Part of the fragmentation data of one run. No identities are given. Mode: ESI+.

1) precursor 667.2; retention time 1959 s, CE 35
287.1 1.00, 535.0 0.71, 623.2 0.56, 415.3 0.53,
649.2 0.45, 510.2 0.35, 527.2 0.30, 275.2 0.14,
258.2 0.11, 382.2 0.10, 517.1 0.10, 492.3 0.09,
635.2 0.08, 509.2 0.08

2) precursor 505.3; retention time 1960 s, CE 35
211.2 1.00, 373.1 0.31, 359.3 0.07, 175.1 0.06,
372.4 0.06, 487.2 0.05, 193.2 0.05, 461.3 0.04

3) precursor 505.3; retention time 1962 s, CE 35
211.1 1.00, 373.0 0.55, 359.3 0.14, 487.3 0.12,
343.2 0.05, 175.2 0.05, 459.2 0.05, 461.3 0.05,
193.2 0.04, 423.2 0.03

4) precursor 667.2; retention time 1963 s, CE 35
415.2 1.00, 649.1 0.79, 623.3 0.76, 510.2 0.51,
527.3 0.41, 275.2 0.31, 258.1 0.22, 287.1 0.18,
382.2 0.18, 492.2 0.16, 509.1 0.13, 483.2 0.11,
505.2 0.08, 364.2 0.08

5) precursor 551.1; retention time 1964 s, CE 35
303.1 1.00, 533.1 0.03

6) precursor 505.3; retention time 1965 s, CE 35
211.1 1.00, 373.1 0.70, 359.2 0.53, 487.2 0.27,
343.1 0.22, 461.3 0.16, 341.2 0.11, 459.2 0.10,
357.3 0.09, 175.3 0.06, 335.1 0.06, 472.3 0.05,
193.3 0.05, 490.3 0.04

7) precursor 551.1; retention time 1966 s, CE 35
303.1 1.00

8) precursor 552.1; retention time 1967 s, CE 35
304.1 1.00, 303.0 0.62, 534.1 0.05, 346.1 0.03

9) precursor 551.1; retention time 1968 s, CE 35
303.1 1.00

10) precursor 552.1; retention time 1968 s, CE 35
304.1 1.00, 303.1 0.62, 534.1 0.05, 346.1 0.03

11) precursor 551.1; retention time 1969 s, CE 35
303.1 1.00

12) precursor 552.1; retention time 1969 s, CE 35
304.1 1.00, 303.1 0.62, 534.1 0.05, 346.1 0.03

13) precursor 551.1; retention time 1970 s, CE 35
303.1 1.00

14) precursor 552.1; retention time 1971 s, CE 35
304.1 1.00, 303.1 0.61, 534.1 0.05, 346.2 0.03

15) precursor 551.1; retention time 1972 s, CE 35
303.1 1.00

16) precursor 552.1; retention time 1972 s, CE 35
304.1 1.00, 303.1 0.63, 534.1 0.06

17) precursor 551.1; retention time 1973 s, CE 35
303.1 1.00

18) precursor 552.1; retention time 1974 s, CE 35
304.1 1.00, 303.2 0.69, 534.1 0.06, 346.1 0.03

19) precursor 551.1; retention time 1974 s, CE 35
303.1 1.00

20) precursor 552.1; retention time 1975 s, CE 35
304.1 1.00, 303.1 0.66, 534.0 0.05, 346.1 0.03

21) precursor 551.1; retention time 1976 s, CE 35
303.1 1.00, 533.2 0.03

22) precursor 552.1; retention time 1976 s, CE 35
304.1 1.00, 303.1 0.64, 534.1 0.05, 346.1 0.03

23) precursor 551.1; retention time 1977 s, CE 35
303.0 1.00

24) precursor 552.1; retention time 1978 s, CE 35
304.1 1.00, 303.1 0.62, 534.0 0.06, 346.1 0.03

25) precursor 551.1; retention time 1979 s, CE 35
303.1 1.00, 533.1 0.03

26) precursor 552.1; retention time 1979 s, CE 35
304.1 1.00, 303.1 0.63, 534.1 0.06, 346.1 0.03

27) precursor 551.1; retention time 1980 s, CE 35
303.1 1.00

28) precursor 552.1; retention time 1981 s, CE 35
304.1 1.00, 303.2 0.68, 534.1 0.06

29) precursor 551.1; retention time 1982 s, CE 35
303.1 1.00, 533.1 0.03

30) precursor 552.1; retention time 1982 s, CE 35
304.1 1.00, 303.1 0.65, 534.2 0.06

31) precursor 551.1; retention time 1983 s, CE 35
303.1 1.00

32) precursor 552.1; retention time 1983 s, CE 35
304.1 1.00, 303.1 0.64, 534.1 0.06, 346.2 0.03

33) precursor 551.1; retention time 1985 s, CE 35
303.1 1.00

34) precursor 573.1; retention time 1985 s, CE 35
529.1 1.00, 325.0 0.21, 487.1 0.16, 271.1 0.06,
227.1 0.03

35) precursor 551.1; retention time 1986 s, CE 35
303.1 1.00, 533.1 0.03

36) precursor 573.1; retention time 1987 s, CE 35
529.1 1.00, 325.1 0.20, 487.2 0.17, 271.1 0.07,
227.1 0.04, 555.2 0.03

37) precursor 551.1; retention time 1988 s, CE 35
303.1 1.00, 533.2 0.03

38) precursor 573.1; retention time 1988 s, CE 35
529.1 1.00, 325.0 0.20, 487.2 0.15, 271.1 0.07,
227.2 0.03, 511.2 0.03

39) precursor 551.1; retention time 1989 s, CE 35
303.1 1.00, 533.1 0.03

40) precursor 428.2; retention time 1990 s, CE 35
294.9 1.00, 258.9 0.54, 279.0 0.37, 162.9 0.25,
410.7 0.19, 277.0 0.16, 240.9 0.13, 145.0 0.12,
217.0 0.07, 248.9 0.07, 133.1 0.05, 278.3 0.05,
223.0 0.04, 127.0 0.04

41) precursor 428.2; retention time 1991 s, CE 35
294.9 1.00, 258.9 0.49, 279.0 0.36, 163.0 0.24,
410.7 0.19, 276.9 0.15, 241.0 0.11, 145.0 0.09,
248.8 0.07, 216.9 0.07, 133.0 0.05, 222.9 0.04,
127.1 0.04

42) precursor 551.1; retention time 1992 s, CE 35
303.1 1.00, 533.2 0.03, 345.1 0.03

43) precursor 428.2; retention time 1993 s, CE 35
294.9 1.00, 259.0 0.51, 278.8 0.40, 162.9 0.24,
410.8 0.17, 276.9 0.15, 241.1 0.11, 145.1 0.09,
248.8 0.09, 216.9 0.08, 133.0 0.06, 223.1 0.05,
127.0 0.04

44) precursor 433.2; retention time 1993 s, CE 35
335.1 1.00, 275.1 0.57, 301.2 0.55, 245.1 0.14,
389.2 0.08, 215.1 0.06, 317.1 0.04, 415.2 0.03

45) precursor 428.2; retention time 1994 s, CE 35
294.9 1.00, 259.1 0.45, 279.1 0.33, 162.9 0.25,
410.7 0.18, 276.9 0.17, 240.9 0.13, 145.0 0.09,
248.9 0.08, 217.0 0.07, 278.4 0.07, 258.5 0.06,
133.0 0.05, 127.1 0.05

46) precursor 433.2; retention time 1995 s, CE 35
335.1 1.00, 275.1 0.55, 301.2 0.52, 245.1 0.15,
389.2 0.07, 215.2 0.05, 317.2 0.04, 203.1 0.03

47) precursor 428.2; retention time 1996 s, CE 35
294.9 1.00, 258.9 0.51, 279.0 0.33, 163.1 0.21,
410.7 0.16, 277.0 0.14, 240.9 0.12, 145.0 0.08,
248.9 0.08, 217.1 0.07, 278.4 0.07, 133.0 0.06,
223.0 0.04, 127.1 0.04

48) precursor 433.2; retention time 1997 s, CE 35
335.1 1.00, 301.2 0.62, 275.1 0.58, 245.1 0.15,
389.3 0.06, 215.2 0.05, 317.2 0.05, 415.1 0.05,
305.3 0.03, 336.1 0.03

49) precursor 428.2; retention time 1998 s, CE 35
294.9 1.00, 258.9 0.47, 279.0 0.39, 163.0 0.21,
410.7 0.19, 240.9 0.13, 277.0 0.12, 144.9 0.10,
217.0 0.07, 133.0 0.07, 127.0 0.05, 248.4 0.05,
249.0 0.05, 223.1 0.03

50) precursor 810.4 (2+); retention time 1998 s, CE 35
736.4 1.00, 680.0 0.77, 737.0 0.72, 1164.5 0.29,
722.6 0.24, 666.1 0.23, 1165.6 0.16, 787.9 0.16,
788.5 0.14, 1221.6 0.12, 1065.5 0.11, 793.6 0.11,
727.7 0.07, 1222.6 0.07

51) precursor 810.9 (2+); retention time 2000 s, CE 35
736.7 1.00, 680.0 0.49, 788.1 0.16, 1164.5 0.15,
666.1 0.15, 722.6 0.14, 1065.5 0.08, 1221.6 0.08,
1165.5 0.08, 793.6 0.06, 680.9 0.04, 1222.6 0.04,
994.4 0.04, 728.1 0.04

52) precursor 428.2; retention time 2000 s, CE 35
295.0 1.00, 259.0 0.45, 278.8 0.35, 163.0 0.34,
410.5 0.31, 276.2 0.19, 275.1 0.18, 403.7 0.13,
294.3 0.11, 346.7 0.11, 241.1 0.11, 277.1 0.11,
384.2 0.10, 258.4 0.10

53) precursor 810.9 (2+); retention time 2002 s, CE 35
736.4 1.00, 680.1 0.85, 737.0 0.68, 788.1 0.32,
1164.6 0.29, 722.6 0.26, 666.1 0.24, 1165.6 0.16,
1065.5 0.13, 1221.6 0.10, 793.6 0.10, 727.7 0.08,
1066.5 0.07, 1222.5 0.07

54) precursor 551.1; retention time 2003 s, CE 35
303.1 1.00, 533.1 0.08, 345.1 0.04

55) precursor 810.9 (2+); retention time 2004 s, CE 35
736.4 1.00, 737.0 0.79, 679.9 0.54, 680.5 0.35,
1164.5 0.26, 788.2 0.26, 666.1 0.22, 1165.5 0.15,
722.4 0.14, 1065.5 0.12, 723.0 0.12, 793.6 0.11,
1221.6 0.11, 1222.6 0.08

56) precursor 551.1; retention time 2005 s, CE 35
303.1 1.00, 533.1 0.08, 345.3 0.04

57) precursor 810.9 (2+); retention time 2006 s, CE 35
736.6 1.00, 680.5 0.28, 679.8 0.28, 1164.5 0.19,
788.1 0.19, 722.6 0.15, 1165.6 0.10, 665.8 0.09,
793.2 0.08, 1065.5 0.08, 666.5 0.08, 737.5 0.08,
1221.6 0.07, 728.1 0.06

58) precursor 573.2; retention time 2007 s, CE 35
529.1 1.00, 411.2 0.51, 487.1 0.44, 309.2 0.31,
325.1 0.24, 271.1 0.24, 542.1 0.20, 185.0 0.18,
543.3 0.11, 555.1 0.11, 410.3 0.09, 416.1 0.09,
433.2 0.08, 339.1 0.07

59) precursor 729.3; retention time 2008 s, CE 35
711.2 1.00, 685.4 0.54, 415.2 0.48, 647.7 0.45,
339.2 0.38, 655.3 0.33, 549.3 0.30, 567.2 0.29,
683.3 0.27, 441.3 0.25, 589.4 0.24, 572.2 0.23,
631.4 0.23, 659.0 0.23

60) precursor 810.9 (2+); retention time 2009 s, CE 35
736.6 1.00, 680.0 0.49, 788.1 0.19, 1164.5 0.16,
666.0 0.13, 1165.6 0.11, 737.4 0.10, 793.2 0.09,
722.4 0.09, 723.1 0.07, 1065.4 0.07, 1221.5 0.06,
727.9 0.05, 1222.6 0.05

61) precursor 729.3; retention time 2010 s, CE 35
711.2 1.00, 339.2 0.47, 655.2 0.37, 685.4 0.32,
589.4 0.30, 415.2 0.27, 463.2 0.21, 307.2 0.21,
572.1 0.20, 710.3 0.19, 669.2 0.19, 485.3 0.19,
368.9 0.19, 549.2 0.18

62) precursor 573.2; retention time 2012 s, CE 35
529.1 1.00, 411.2 0.69, 487.1 0.46, 309.1 0.35,
271.1 0.25, 325.1 0.24, 542.2 0.24, 185.1 0.24,
339.2 0.15, 543.2 0.13, 555.1 0.10, 410.1 0.08,
558.2 0.07, 469.2 0.06

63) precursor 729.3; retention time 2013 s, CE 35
711.3 1.00, 655.2 0.48, 339.2 0.44, 567.3 0.29,
685.4 0.28, 415.2 0.27, 307.1 0.24, 683.0 0.20,
572.4 0.20, 653.7 0.17, 693.4 0.15, 658.7 0.15,
486.3 0.14, 549.3 0.14

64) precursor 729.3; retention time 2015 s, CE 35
711.3 1.00, 567.2 0.46, 549.3 0.44, 685.5 0.38,
339.2 0.35, 710.5 0.33, 415.2 0.32, 693.3 0.25,
655.4 0.23, 683.1 0.23, 441.2 0.22, 648.7 0.21,
307.0 0.18, 697.7 0.17

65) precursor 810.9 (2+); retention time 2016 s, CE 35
736.6 1.00, 679.8 0.33, 680.5 0.26, 1164.5 0.16,
666.1 0.15, 787.9 0.13, 1165.6 0.10, 788.5 0.09,
1065.5 0.08, 722.4 0.08, 793.6 0.07, 723.1 0.07,
737.5 0.07, 1221.6 0.07

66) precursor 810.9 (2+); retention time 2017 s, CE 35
736.4 1.00, 737.0 0.71, 679.9 0.52, 680.5 0.36,
1164.6 0.29, 788.1 0.27, 666.1 0.23, 722.6 0.22,
1165.6 0.16, 1065.5 0.12, 1221.5 0.11, 793.4 0.10,
1222.6 0.07, 728.1 0.07

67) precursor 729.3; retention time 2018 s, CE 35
711.4 1.00, 648.4 0.55, 567.3 0.50, 339.2 0.49,
523.1 0.37, 685.4 0.36, 415.2 0.35, 655.4 0.32,
668.9 0.28, 549.1 0.24, 710.6 0.22, 444.3 0.20,
647.3 0.18, 679.3 0.17

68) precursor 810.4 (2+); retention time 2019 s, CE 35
736.4 1.00, 680.0 0.92, 737.0 0.77, 1164.5 0.30,
722.7 0.23, 666.1 0.23, 787.9 0.17, 788.6 0.17,
1165.6 0.17, 793.6 0.13, 1065.5 0.12, 1221.6 0.11,
1222.6 0.08, 727.7 0.08

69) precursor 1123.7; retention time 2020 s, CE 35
1065.6 1.00, 1105.7 0.26, 994.6 0.08, 1037.7 0.04,
1095.7 0.04, 1066.6 0.03

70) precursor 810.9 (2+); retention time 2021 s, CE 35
736.6 1.00, 679.8 0.30, 680.5 0.25, 788.1 0.19,
1164.5 0.18, 665.9 0.10, 723.0 0.09, 1165.6 0.09,
722.4 0.08, 1065.5 0.08, 1221.6 0.07, 737.4 0.07,
666.5 0.07, 793.2 0.06

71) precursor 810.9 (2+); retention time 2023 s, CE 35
736.4 1.00, 737.0 0.72, 679.9 0.57, 680.5 0.31,
1164.6 0.26, 788.1 0.26, 666.1 0.18, 722.4 0.17,
1165.6 0.16, 1065.5 0.13, 1221.6 0.12, 793.3 0.09,
723.1 0.09, 727.7 0.09

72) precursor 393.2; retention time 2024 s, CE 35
369.2 1.00, 203.1 0.36, 349.3 0.34, 231.2 0.15,
185.1 0.13, 201.1 0.11, 384.3 0.11, 333.1 0.11,
303.1 0.10, 273.3 0.08, 375.2 0.08, 215.2 0.06,
353.1 0.05, 213.1 0.03

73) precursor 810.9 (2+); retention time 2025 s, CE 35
736.4 1.00, 680.1 0.80, 737.0 0.71, 1164.5 0.30,
666.0 0.26, 788.2 0.25, 722.7 0.22, 1165.6 0.15,
1221.6 0.11, 1065.5 0.11, 727.9 0.09, 1222.6 0.07,
681.0 0.07, 994.4 0.07

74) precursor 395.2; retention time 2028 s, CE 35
275.2 1.00, 233.2 0.68, 185.1 0.36, 385.6 0.22,
379.6 0.14, 377.3 0.14, 305.2 0.11, 203.1 0.08,
370.9 0.06, 215.2 0.06, 197.1 0.06, 380.3 0.06,
335.0 0.05, 257.2 0.04

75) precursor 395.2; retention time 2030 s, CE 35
275.3 1.00, 233.2 0.98, 185.0 0.52, 203.1 0.15,
371.3 0.14, 386.1 0.13, 305.2 0.13, 377.3 0.12,
385.5 0.11, 379.7 0.06, 313.8 0.04, 335.3 0.03,
362.9 0.03

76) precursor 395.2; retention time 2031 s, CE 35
233.2 1.00, 275.2 0.83, 185.1 0.47, 203.0 0.19,
385.8 0.14, 379.6 0.10, 377.3 0.09, 335.1 0.06,
363.3 0.05, 370.7 0.05, 305.2 0.04, 353.3 0.04,
257.3 0.04, 317.1 0.03

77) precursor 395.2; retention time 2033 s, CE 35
233.2 1.00, 275.2 0.75, 185.1 0.35, 385.7 0.23,
203.2 0.17, 371.1 0.12, 377.0 0.08, 313.8 0.07,
305.2 0.07, 350.4 0.06, 335.3 0.05, 384.8 0.04,
215.3 0.03, 359.1 0.03

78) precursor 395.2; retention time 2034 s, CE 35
275.2 1.00, 233.1 0.93, 185.0 0.53, 377.3 0.16,
305.2 0.15, 203.2 0.15, 385.7 0.08, 380.0 0.07,
386.4 0.06, 335.2 0.06, 371.0 0.05, 257.1 0.05,
215.3 0.03

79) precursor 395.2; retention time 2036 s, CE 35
233.1 1.00, 275.2 0.64, 185.1 0.40, 377.2 0.26,
203.1 0.14, 370.6 0.10, 385.8 0.08, 380.3 0.06,
305.3 0.06, 257.1 0.05, 379.3 0.05, 214.9 0.04,
358.9 0.03

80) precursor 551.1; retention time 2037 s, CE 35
303.1 1.00

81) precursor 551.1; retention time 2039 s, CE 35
303.1 1.00

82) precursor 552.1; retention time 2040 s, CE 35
304.1 1.00, 303.1 0.66, 534.3 0.04

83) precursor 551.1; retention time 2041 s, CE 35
303.1 1.00

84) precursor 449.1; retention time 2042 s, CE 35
287.1 1.00

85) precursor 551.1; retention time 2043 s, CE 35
303.1 1.00

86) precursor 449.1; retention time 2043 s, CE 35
287.1 1.00

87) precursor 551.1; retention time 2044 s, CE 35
303.1 1.00

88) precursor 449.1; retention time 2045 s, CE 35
287.1 1.00

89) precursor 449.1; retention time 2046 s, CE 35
287.1 1.00

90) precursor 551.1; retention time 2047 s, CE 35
303.1 1.00

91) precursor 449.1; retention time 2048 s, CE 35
287.1 1.00

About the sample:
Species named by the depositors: Eucommia ulmoides
Instrument: LTQ-FT (Thermo Fisher Scientific)
Sample: tissue: leaf; isolate: KDRI2022_SE33_EU0001; organism: Eucommia ulmoides
Project: Eucommia ulmoides leaf metabolite analysis
